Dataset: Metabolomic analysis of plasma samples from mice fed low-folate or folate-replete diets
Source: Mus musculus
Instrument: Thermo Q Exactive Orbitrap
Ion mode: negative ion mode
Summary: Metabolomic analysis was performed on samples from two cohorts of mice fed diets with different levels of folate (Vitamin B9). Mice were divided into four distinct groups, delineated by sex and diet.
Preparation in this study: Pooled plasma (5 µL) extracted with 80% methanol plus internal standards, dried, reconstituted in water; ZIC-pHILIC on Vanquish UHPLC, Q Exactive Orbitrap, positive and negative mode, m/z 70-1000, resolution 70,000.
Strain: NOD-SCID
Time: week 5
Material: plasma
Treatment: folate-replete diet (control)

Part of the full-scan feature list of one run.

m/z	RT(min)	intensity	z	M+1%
235.914	11.21	1.7e5	-	-
313.892	11.21	1.4e5	-	-
307.152	11.21	1.3e5	-	-
348.913	11.21	9.2e4	-	-
260.893	11.21	7.9e4	-	-
176.943	11.21	6.0e4	-	-
293.136	11.21	3.8e4	-	-
300.904	11.21	3.0e4	-	-
405.129	11.21	2.6e4	-	-
408.880	11.23	1.3e5	-	-
254.921	11.23	1.1e5	-	-
426.891	11.23	5.5e4	-	-
373.859	11.23	4.2e4	-	-
136.992	11.23	3.2e4	-	-
392.868	11.23	2.7e4	-	-
261.008	11.25	4.8e4	-	-
270.936	11.25	3.6e4	-	-
258.992	11.25	3.5e4	-	-
187.109	11.25	3.5e4	-	-
118.051	11.25	3.3e4	-	-
421.067	11.27	1.0e5	-	-
314.889	11.27	9.1e4	-	-
391.869	11.27	5.1e4	-	-
439.098	11.27	4.0e4	-	-
504.868	11.27	2.9e4	-	-
182.013	11.27	2.5e4	-	-
196.930	11.29	1.3e5	-	-
229.047	11.29	4.3e4	-	-
217.036	11.29	2.9e4	-	-
224.917	11.31	9.1e4	-	-
256.896	11.31	6.0e4	-	-
232.131	11.31	4.2e4	-	-
386.183	11.31	2.7e4	-	-
145.062	11.31	2.6e4	-	-
241.145	11.31	2.5e4	-	-
203.104	11.33	7.9e4	-	-
228.997	11.33	7.4e4	-	-
289.116	11.33	3.7e4	-	-
387.971	11.33	3.3e4	-	-
466.944	11.35	4.2e4	-	-
